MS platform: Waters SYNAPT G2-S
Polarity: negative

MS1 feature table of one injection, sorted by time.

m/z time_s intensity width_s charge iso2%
313.091 174 1.5e3 4 - -
283.154 174 1.2e3 9 - -
153.092 174 1.1e3 11 - -
251.103 174 9.2e2 4 - -
257.011 174 7.1e2 24 - -
127.113 174 5.3e2 7 - -
441.173 174 3.2e2 29 - -
590.281 174 3.0e2 9 - -
449.201 174 2.6e2 9 - -
335.169 175 2.3e3 6 - -
277.128 175 1.9e3 7 - -
547.141 175 1.6e3 3 - -
304.046 175 1.6e3 4 - -
385.111 175 1.4e3 7 - -
223.061 175 1.4e3 5 - -
229.107 175 1.3e3 5 - -
435.220 175 1.3e3 4 - -
301.165 175 5.8e2 8 - -
209.081 175 4.6e2 5 - -
333.119 175 3.8e2 8 - -
244.995 175 2.5e2 26 - -
101.024 175 2.5e2 23 - -
240.086 175 2.1e2 9 - -
463.085 176 1.0e3 10 - -
266.066 176 5.9e2 10 - -
459.181 176 3.9e2 7 - -
359.165 176 3.5e2 9 - -
299.148 176 2.9e2 8 - -
279.124 176 2.5e2 8 - -
513.060 178 2.3e3 5 - -
565.021 178 2.3e3 4 - -
194.082 178 2.0e3 5 - -
543.041 178 1.9e3 5 - -
201.113 178 1.8e3 5 - -
372.142 178 1.5e3 7 - -
193.050 178 1.2e3 5 - -
230.138 178 7.6e2 6 - -
183.103 178 6.9e2 8 - -
447.019 178 4.8e2 28 - -
327.143 178 2.6e2 14 - -
307.139 179 2.3e3 5 - -
119.050 179 2.0e3 5 - -
145.014 179 9.4e2 6 - -
284.031 179 8.9e2 5 - -
477.100 179 7.7e2 6 - -
440.154 179 6.8e2 11 - -
285.005 179 6.5e2 6 - -
415.140 179 4.8e2 5 - -
428.165 179 3.8e2 7 - -
339.106 179 2.7e2 11 - -
256.118 180 2.5e3 3 - -
416.190 180 1.6e3 4 - -
359.133 180 1.5e3 6 - -
236.094 180 8.1e2 9 - -
491.151 180 8.1e2 7 - -
383.131 180 6.2e2 6 - -
424.158 180 5.1e2 6 - -
313.165 180 4.7e2 35 - -
301.128 180 3.0e2 14 - -
364.178 181 3.0e3 9 - -
416.153 181 2.1e3 4 - -
206.082 181 2.1e3 3 - -
347.169 181 1.9e3 4 - -
427.195 181 1.5e3 6 1 -
155.107 181 8.6e2 9 - -
301.058 181 4.2e2 4 - -
297.167 181 3.8e2 6 - -
300.018 181 3.2e2 13 - -
465.098 181 2.9e2 4 - -
196.061 182 1.2e3 4 - -
225.113 182 6.1e2 8 - -
413.140 182 6.0e2 7 - -
331.139 182 5.3e2 5 - -
360.147 182 4.3e2 15 - -
255.064 182 4.1e2 4 - -
251.127 182 3.3e2 7 - -
247.018 182 3.3e2 11 - -
419.190 182 2.5e2 7 - -
245.093 183 3.2e3 4 - -
136.040 183 1.9e3 4 - -
296.113 183 1.4e3 4 - -
252.087 183 5.1e2 12 - -
130.966 183 5.0e2 9 - -
203.082 183 4.2e2 4 - -
269.151 183 3.6e2 4 - -
341.087 183 3.2e2 12 - -
346.095 184 2.9e3 11 1 -
617.143 184 1.4e3 3 - -
129.092 184 9.8e2 10 - -
187.097 184 6.8e2 6 - -
415.196 184 4.4e2 7 - -
226.017 184 3.9e2 18 - -
397.148 185 1.9e3 4 - -
475.085 185 1.5e3 4 - -
387.104 185 9.6e2 4 - -
403.159 185 9.3e2 5 - -
380.173 185 9.2e2 6 - -
287.150 185 7.7e2 11 - -
216.124 185 7.3e2 4 - -
309.100 185 6.8e2 38 - -
346.132 185 4.7e2 9 - -
301.084 185 2.8e2 10 - -
427.158 185 2.5e2 4 - -
190.051 185 2.4e2 8 - -
385.152 185 2.2e2 11 - -
503.080 186 2.6e3 4 - -
199.097 186 2.3e3 5 - -
289.165 186 2.2e3 7 - -
272.022 186 2.1e3 5 - -
292.047 186 2.0e3 5 - -
365.181 186 1.4e3 5 1 -
258.134 186 1.2e3 6 - -
469.072 186 1.2e3 10 - -
318.137 186 1.1e3 8 - -
469.096 186 6.9e2 4 - -
255.020 186 6.4e2 7 - -
165.019 186 6.3e2 6 - -
515.077 186 6.1e2 7 - -
518.162 186 5.8e2 5 - -
536.125 186 5.3e2 7 - -
362.163 186 4.3e2 6 - -
333.190 186 4.0e2 27 - -
545.056 186 3.2e2 14 - -
401.120 186 2.9e2 8 - -
284.027 186 2.6e2 6 - -
397.110 186 2.5e2 16 - -
377.137 186 2.4e2 11 - -
364.018 186 2.4e2 18 - -
405.117 187 2.1e3 5 - -
240.124 187 2.0e3 6 - -
223.062 187 8.4e2 6 - -
299.149 187 5.4e2 7 - -
381.115 187 3.5e2 6 - -
305.062 187 3.3e2 6 - -
433.075 189 2.0e3 5 - -
307.174 189 1.2e3 5 - -
375.128 189 8.2e2 8 - -
283.154 189 8.1e2 5 - -
231.088 189 3.5e2 6 - -
233.971 189 2.4e2 20 - -
404.179 190 2.4e3 6 - -
379.211 190 2.0e3 5 - -
262.111 190 1.6e3 6 - -
211.061 190 1.5e3 11 - -
261.113 190 8.1e2 3 - -
223.080 190 7.8e2 16 - -
269.101 190 7.8e2 3 - -
315.181 190 5.1e2 7 - -
290.169 190 3.6e2 12 - -
425.178 190 3.0e2 5 - -
239.129 190 2.4e2 6 - -
477.099 190 2.1e2 13 - -
591.166 191 2.5e3 4 - -
431.189 191 1.6e3 7 - -
408.165 191 7.9e2 4 - -
307.139 191 7.8e2 6 - -
447.186 191 4.8e2 10 - -
290.062 191 2.7e2 5 - -
257.138 191 2.3e2 19 - -
334.130 191 2.3e2 5 - -
397.020 191 2.1e2 32 - -
248.092 192 2.5e3 4 - -
266.139 192 1.4e3 4 - -
358.148 192 1.2e3 4 - -
363.164 192 1.1e3 8 1 -
243.124 192 8.3e2 10 - -
150.092 192 3.8e2 13 - -
157.087 192 2.9e2 7 - -
489.135 192 2.9e2 15 - -
276.091 193 1.2e3 4 - -
439.157 193 1.1e3 4 - -
236.092 193 9.2e2 3 - -
417.210 193 9.1e2 4 - -
273.170 193 8.2e2 4 - -
415.119 193 8.1e2 4 - -
171.103 193 7.5e2 4 - -
342.097 193 6.5e2 11 - -
379.031 193 5.2e2 26 - -
547.141 193 4.8e2 3 - -
372.147 193 3.6e2 6 - -
417.175 193 2.4e2 9 - -
541.025 193 2.3e2 22 - -
217.144 194 2.7e3 4 - -
272.053 194 2.0e3 4 - -
142.066 194 1.3e3 4 - -
223.061 194 1.1e3 4 - -
403.158 194 9.7e2 3 - -
322.112 194 4.7e2 6 - -
389.143 194 4.6e2 7 - -
343.914 194 4.0e2 9 - -
226.108 194 4.0e2 5 - -
261.134 194 3.7e2 5 - -
257.012 194 3.5e2 17 - -
185.119 194 2.2e2 8 - -
207.066 194 2.2e2 11 - -
347.169 195 2.9e3 5 - -
195.113 195 2.8e3 3 - -
359.168 195 2.8e3 4 - -
240.124 195 1.8e3 5 - -
193.050 195 7.7e2 26 - -
539.118 195 6.3e2 10 1 -
310.126 195 6.2e2 8 - -
543.039 195 4.1e2 9 - -
305.109 195 2.6e2 5 - -
464.086 195 2.4e2 10 - -
271.154 196 2.5e3 4 1 -
451.155 196 1.2e3 4 - -
385.148 196 9.0e2 6 - -
508.216 196 7.4e2 4 1 -
186.113 196 6.9e2 8 - -
409.219 196 5.5e2 4 - -
227.038 196 4.5e2 13 - -
260.094 196 3.8e2 10 - -
427.157 196 2.8e2 5 - -
290.065 196 2.8e2 8 - -
348.149 196 2.2e2 7 - -
267.029 197 2.7e3 5 1 -
269.045 197 2.1e3 6 - -
188.986 197 1.5e3 16 - -
467.056 197 1.3e3 5 - -
435.220 197 1.3e3 5 1 -
303.107 197 1.1e3 4 - -
511.045 197 7.8e2 6 - -
306.137 197 7.4e2 9 - -
389.180 197 6.5e2 10 - -
461.102 197 5.3e2 5 - -
333.153 197 4.5e2 6 - -
335.170 197 3.5e2 6 - -
124.007 197 3.5e2 13 - -
329.069 197 2.8e2 5 - -
263.149 197 2.2e2 7 - -
563.008 197 2.2e2 6 - -
433.112 198 1.7e3 5 - -
238.072 198 1.2e3 4 - -
174.956 198 1.1e3 16 - -
453.173 198 5.6e2 12 - -
130.966 198 4.1e2 13 - -
299.151 198 3.7e2 8 - -
274.010 198 3.7e2 26 - -
255.124 198 3.5e2 14 - -
379.172 198 2.5e2 10 - -
413.181 198 2.4e2 5 - -
359.132 200 3.0e3 5 1 -
258.134 200 1.7e3 6 - -
313.126 200 1.0e3 7 - -
308.152 200 9.2e2 8 - -
306.994 200 8.1e2 23 - -
407.190 200 6.2e2 6 - -
287.187 200 4.1e2 8 - -
395.132 200 3.8e2 5 - -
146.961 200 3.0e2 13 - -
419.096 201 2.1e3 3 - -
419.226 201 8.5e2 4 - -
425.179 201 7.5e2 7 - -
375.165 201 4.4e2 28 - -
447.220 201 3.4e2 7 - -
441.077 201 3.2e2 5 - -
383.130 202 1.5e3 4 - -
248.092 202 1.4e3 7 - -
429.210 202 6.1e2 9 1 -
545.157 202 5.3e2 6 - -
353.180 202 3.3e2 7 - -
249.009 202 2.7e2 15 - -
461.106 203 2.5e3 8 - -
336.039 203 1.5e3 4 - -
575.138 203 8.8e2 7 - -
597.121 203 8.8e2 5 - -
505.167 203 6.3e2 4 - -
261.007 203 5.7e2 5 - -
301.144 203 5.5e2 4 - -
372.164 203 4.2e2 4 - -
510.039 203 3.9e2 24 - -
329.120 203 3.2e2 9 - -
360.145 203 2.7e2 9 - -
227.129 203 2.6e2 21 - -
326.030 204 2.8e3 4 1 -
274.069 204 2.5e3 5 - -
113.024 204 2.3e3 4 - -
175.025 204 1.9e3 5 - -
306.007 204 1.6e3 4 - -
497.068 204 1.6e3 3 - -
355.138 204 1.3e3 4 - -
451.123 204 1.3e3 3 - -
497.121 204 1.2e3 4 - -
115.004 204 1.0e3 3 - -
331.138 204 9.3e2 5 - -
356.988 204 9.0e2 5 - -
131.050 204 8.0e2 4 - -
337.041 204 6.0e2 5 - -
379.033 204 5.4e2 20 - -
609.138 204 4.3e2 14 - -
461.069 204 4.2e2 6 - -
541.026 204 3.0e2 15 - -
395.025 204 2.6e2 40 - -
399.164 205 3.2e3 5 1 -
197.081 205 1.2e3 4 - -
271.155 205 1.0e3 5 - -
459.089 205 6.8e2 5 - -
412.104 205 4.0e2 7 - -
240.978 205 3.4e2 4 - -
296.057 205 2.4e2 13 - -
505.137 205 2.4e2 10 - -
405.211 206 2.9e3 5 - -
185.082 206 1.4e3 4 - -
219.068 206 1.1e3 6 - -
435.220 206 1.1e3 6 - -
321.154 206 9.7e2 4 - -
277.002 206 4.4e2 10 - -
336.148 206 3.4e2 8 - -
247.154 207 2.5e3 4 - -
647.227 207 1.4e3 4 - -
486.113 207 5.6e2 3 - -
264.123 207 5.4e2 8 - -
388.176 207 4.4e2 11 - -
236.093 207 3.4e2 5 - -
250.002 207 3.0e2 13 - -
145.930 207 2.6e2 13 - -
248.005 208 2.0e3 25 - -
186.113 208 1.3e3 4 - -
168.104 208 1.2e3 6 - -
517.156 208 1.2e3 7 1 -
333.007 208 6.1e2 27 - -
282.134 208 5.9e2 6 - -
245.139 208 5.3e2 7 - -
395.093 208 4.1e2 5 - -
327.107 209 3.0e3 8 1 -
533.162 209 1.4e3 5 - -
407.096 209 1.3e3 5 - -
377.143 209 1.2e3 8 - -
489.100 209 1.0e3 4 - -
334.130 209 6.3e2 5 - -
283.155 209 5.4e2 8 - -
445.159 209 4.7e2 7 - -
159.030 209 3.6e2 8 - -
285.169 209 3.6e2 9 - -
352.020 209 3.3e2 9 - -
387.234 209 2.0e2 6 - -
273.076 211 2.8e3 5 - -
207.064 211 1.6e3 6 - -
471.087 211 1.5e3 4 - -
509.035 211 1.4e3 39 - -
487.123 211 9.9e2 6 - -
628.235 211 9.1e2 5 - -
369.189 211 6.4e2 5 - -
523.174 211 6.3e2 7 - -
471.159 211 4.9e2 7 1 -
485.162 211 4.3e2 6 - -
529.132 211 3.9e2 7 - -
333.192 211 3.7e2 8 - -
160.040 211 2.9e2 7 - -
569.117 211 2.9e2 7 - -
186.078 211 2.7e2 7 - -
220.993 211 2.4e2 10 - -
388.011 211 2.3e2 7 - -
597.193 211 2.1e2 5 - -
445.074 212 3.4e3 6 1 -
141.092 212 2.6e3 5 - -
201.113 212 2.0e3 7 1 -
363.164 212 1.5e3 6 - -
261.133 212 1.0e3 5 - -
377.195 212 8.9e2 9 1 -
508.219 212 6.8e2 8 - -
352.048 212 5.3e2 13 - -
386.999 212 4.4e2 21 - -
317.195 212 4.3e2 11 - -
333.154 212 4.0e2 8 - -
119.050 212 3.6e2 8 - -
253.144 212 3.0e2 7 - -
214.965 212 2.8e2 15 - -
307.030 212 2.4e2 10 - -
273.007 213 2.2e3 37 - -
351.016 213 1.5e3 17 - -
491.116 213 1.1e3 4 - -
339.053 213 4.3e2 19 - -
187.098 213 3.6e2 8 - -
371.078 214 2.0e3 4 - -
240.124 214 1.8e3 4 - -
163.040 214 9.0e2 9 - -
417.210 214 5.3e2 10 - -
345.115 214 4.1e2 4 - -
171.103 214 3.5e2 5 - -
511.053 214 3.3e2 8 - -
186.929 214 2.2e2 17 - -
447.090 215 2.7e3 5 1 -
309.144 215 2.1e3 4 - -
269.044 215 1.9e3 10 - -
321.154 215 1.8e3 6 1 -
174.956 215 1.1e3 20 - -
380.173 215 1.1e3 6 - -
231.123 215 8.9e2 4 - -
389.141 215 5.7e2 10 - -
469.073 215 5.2e2 4 - -
258.135 215 5.1e2 5 - -
199.998 215 3.3e2 14 - -
281.139 215 3.0e2 12 - -
441.081 215 2.5e2 7 - -
253.036 215 2.2e2 13 - -
328.085 216 1.5e3 6 1 -
392.180 216 4.3e2 3 - -
171.067 216 3.4e2 8 - -
